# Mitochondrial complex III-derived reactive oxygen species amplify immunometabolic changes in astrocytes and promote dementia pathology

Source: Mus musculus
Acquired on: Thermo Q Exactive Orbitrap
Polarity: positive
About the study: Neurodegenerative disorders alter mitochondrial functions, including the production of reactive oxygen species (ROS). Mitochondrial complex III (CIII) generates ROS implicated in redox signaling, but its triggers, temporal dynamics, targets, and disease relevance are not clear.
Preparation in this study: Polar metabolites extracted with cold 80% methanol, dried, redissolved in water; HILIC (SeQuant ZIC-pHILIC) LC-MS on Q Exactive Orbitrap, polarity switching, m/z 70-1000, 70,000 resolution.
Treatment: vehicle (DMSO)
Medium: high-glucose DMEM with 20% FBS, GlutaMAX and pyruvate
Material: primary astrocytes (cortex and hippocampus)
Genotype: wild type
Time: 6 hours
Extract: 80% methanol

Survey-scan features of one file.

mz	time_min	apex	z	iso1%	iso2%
183.061	13.26	3.9e5	-	-	-
525.029	13.26	3.0e5	1	15	-
318.129	13.26	2.8e5	1	14	-
589.991	13.26	2.7e5	1	25	18
589.008	13.26	1.7e5	-	-	-
608.002	13.26	9.6e4	1	29	-
366.096	13.26	9.5e4	-	-	-
668.974	13.26	7.4e4	-	-	-
407.013	13.26	6.5e4	-	-	-
912.003	13.26	5.8e4	-	-	-
568.065	13.26	4.3e4	-	-	-
645.957	13.26	4.3e4	-	-	-
270.147	13.26	3.9e4	-	-	-
375.223	13.26	3.8e4	-	-	-
631.019	13.28	2.0e5	1	28	-
551.952	13.28	1.6e5	1	29	20
364.064	13.28	4.5e4	-	-	-
380.165	13.28	3.8e4	-	-	-
240.142	13.28	3.8e4	-	-	-
262.050	13.30	1.0e5	-	-	-
264.071	13.30	3.9e4	-	-	-
243.026	13.32	2.1e5	-	-	-
567.061	13.32	2.1e5	-	-	-
348.069	13.32	1.2e5	-	-	-
605.979	13.32	8.0e4	-	-	-
665.037	13.32	7.7e4	-	-	-
207.005	13.32	7.2e4	-	-	-
538.082	13.32	4.4e4	-	-	-
790.000	13.32	4.2e4	-	-	-
687.007	13.32	4.0e4	-	-	-
311.090	13.32	3.9e4	-	-	-
887.976	13.32	3.7e4	-	-	-
278.063	13.34	3.3e5	1	11	-
589.043	13.34	2.4e5	1	18	-
406.012	13.34	2.2e5	-	-	-
205.154	13.34	2.1e5	-	-	-
127.039	13.34	1.6e5	-	-	-
359.084	13.34	8.7e4	-	-	-
199.180	13.34	7.0e4	-	-	-
261.036	13.36	3.6e5	-	-	-
309.165	13.36	3.6e5	1	16	-
225.015	13.36	1.9e5	-	-	-
284.052	13.36	5.3e4	-	-	-
334.124	13.36	5.1e4	-	-	-
291.118	13.38	9.7e4	-	-	-
611.025	13.40	4.5e4	-	-	-
933.974	13.40	3.8e4	-	-	-
283.018	13.42	1.3e5	-	-	-
184.060	13.42	6.5e4	-	-	-
744.081	13.48	1.0e5	-	-	-
468.005	13.48	5.9e4	-	-	-
277.102	13.50	4.7e5	1	12	-
426.990	13.50	1.4e5	-	-	-
202.071	13.52	1.5e5	-	-	-
438.841	13.52	6.2e4	-	-	-
645.130	13.52	5.1e4	-	-	-
348.139	13.54	8.5e4	-	-	-
416.872	13.54	7.3e4	-	-	-
416.859	13.54	4.9e4	-	-	-
414.883	13.57	4.6e5	1	13	7
436.865	13.57	2.2e5	1	15	9
358.875	13.57	8.5e4	-	-	-
336.893	13.59	7.8e4	-	-	-
359.930	13.59	5.6e4	-	-	-
177.050	13.61	2.4e5	-	-	-
199.032	13.61	6.4e4	-	-	-
176.037	13.63	8.4e4	-	-	-
274.014	13.63	7.3e4	-	-	-
166.107	13.63	6.9e4	-	-	-
627.199	13.65	7.6e4	-	-	-
292.009	13.65	4.8e4	-	-	-
185.128	13.65	4.1e4	-	-	-
263.087	13.67	1.8e5	-	-	-
426.006	13.69	1.2e5	-	-	-
369.249	13.69	1.0e5	-	-	-
262.091	13.71	1.7e5	-	-	-
523.971	13.74	4.6e4	-	-	-
467.020	13.74	3.8e4	-	-	-
340.080	13.76	1.2e5	-	-	-
298.187	13.76	1.2e5	-	-	-
831.080	13.76	6.1e4	1	41	55
179.048	13.76	4.9e4	-	-	-
276.118	13.76	4.7e4	-	-	-
310.086	13.78	1.9e5	1	17	-
207.081	13.78	7.1e4	-	-	-
320.217	13.78	6.6e4	-	-	-
306.075	13.78	6.3e4	-	-	-
310.095	13.78	6.0e4	-	-	-
161.128	13.78	5.4e4	-	-	-
307.083	13.80	4.7e5	-	-	-
357.249	13.80	3.0e5	1	21	-
366.096	13.80	2.3e5	1	14	-
147.113	13.80	1.5e5	-	-	-
733.103	13.80	1.3e5	1	41	34
509.154	13.80	7.7e4	-	-	-
657.123	13.80	7.5e4	-	-	-
324.085	13.80	5.2e4	-	-	-
752.130	13.80	3.8e4	-	-	-
192.050	13.82	1.8e5	-	-	-
179.128	13.82	9.5e4	-	-	-
249.071	13.82	8.2e4	-	-	-
307.584	13.82	6.7e4	-	-	-
669.077	13.82	3.9e4	-	-	-
187.000	13.88	1.5e5	-	-	-
208.982	13.88	6.9e4	-	-	-
404.922	13.90	4.4e4	-	-	-
556.137	13.93	7.6e4	-	-	-
330.073	13.93	6.5e4	-	-	-
230.964	13.93	4.1e4	-	-	-
442.146	13.99	2.5e5	1	31	-
464.128	13.99	5.1e4	-	-	-
295.093	13.99	4.5e4	-	-	-
305.097	14.01	1.5e5	1	12	-
238.037	14.01	9.7e4	-	-	-
327.079	14.03	7.3e4	-	-	-
158.922	14.03	4.4e4	-	-	-
240.924	14.06	1.1e5	-	-	-
379.915	14.08	2.1e5	-	-	-
183.974	14.08	1.1e5	-	-	-
456.840	14.08	7.2e4	-	-	-
218.149	14.08	4.3e4	-	-	-
590.088	14.10	8.6e4	-	-	-
496.832	14.10	4.6e4	-	-	-
420.929	14.10	4.3e4	-	-	-
104.107	14.12	4.1e5	-	-	-
218.113	14.12	3.4e5	-	-	-
114.066	14.12	2.8e5	-	-	-
148.079	14.12	2.3e5	-	-	-
282.118	14.12	2.1e5	-	-	-
310.112	14.12	1.9e5	-	-	-
126.022	14.12	1.5e5	-	-	-
212.043	14.12	1.1e5	-	-	-
131.053	14.12	1.0e5	-	-	-
380.857	14.12	1.0e5	-	-	-
249.108	14.12	9.3e4	-	-	-
180.086	14.12	8.8e4	-	-	-
204.123	14.12	8.7e4	-	-	-
252.107	14.12	7.2e4	-	-	-
477.879	14.12	5.4e4	1	33	-
220.118	14.12	4.3e4	-	-	-
576.798	14.12	3.9e4	-	-	-
262.906	14.14	1.3e5	-	-	-
401.897	14.14	4.1e4	-	-	-
355.018	14.16	5.1e5	1	9	-
142.948	14.16	3.6e5	-	-	-
164.930	14.16	4.8e4	-	-	-
372.045	14.18	9.1e4	-	-	-
412.894	14.18	4.1e4	-	-	-
309.129	14.21	2.9e5	-	-	-
104.107	14.21	2.4e5	-	-	-
263.087	14.21	1.5e5	-	-	-
377.000	14.21	1.2e5	-	-	-
458.847	14.21	9.3e4	-	-	-
191.139	14.21	8.5e4	-	-	-
313.063	14.21	5.6e4	-	-	-
300.891	14.21	5.2e4	-	-	-
243.983	14.23	1.2e5	-	-	-
322.965	14.23	9.4e4	-	-	-
291.082	14.23	9.1e4	-	-	-
399.889	14.23	4.8e4	-	-	-
438.976	14.27	7.9e4	-	-	-
440.972	14.27	4.0e4	-	-	-
249.071	14.31	2.5e5	1	10	-
271.053	14.31	4.6e4	-	-	-
132.077	14.36	4.6e5	-	-	-
309.128	14.36	3.9e5	-	-	-
218.113	14.36	2.1e5	-	-	-
746.097	14.36	1.6e5	1	28	-
282.118	14.36	1.1e5	-	-	-
310.112	14.36	8.4e4	-	-	-
207.081	14.36	8.4e4	-	-	-
185.076	14.38	7.4e4	-	-	-
436.856	14.38	6.6e4	-	-	-
379.905	14.38	4.9e4	-	-	-
168.989	14.40	7.7e4	-	-	-
190.971	14.40	4.2e4	-	-	-
822.844	14.40	3.8e4	-	-	-
444.031	14.42	2.5e5	1	13	-
775.210	14.42	1.8e5	1	30	13
702.897	14.42	1.3e5	1	29	26
239.138	14.44	2.5e5	-	-	-
357.923	14.44	1.6e5	1	16	-
626.903	14.44	1.1e5	1	28	-
120.102	14.44	9.5e4	-	-	-
414.872	14.44	7.1e4	-	-	-
523.971	14.46	4.8e5	1	19	11
506.944	14.46	3.6e5	1	23	20
604.921	14.46	2.6e5	1	26	17
244.023	14.46	2.0e5	-	-	-
524.955	14.46	1.7e5	-	-	-
564.997	14.46	1.3e5	1	25	-
719.915	14.46	9.5e4	1	25	27
541.981	14.46	6.7e4	-	-	-
202.997	14.46	5.0e4	-	-	-
256.927	14.46	4.4e4	-	-	-
250.037	14.46	4.4e4	-	-	-
506.959	14.48	1.6e5	-	-	-
300.973	14.48	1.5e5	-	-	-
621.940	14.48	1.2e5	1	28	23
374.941	14.48	1.2e5	1	18	19
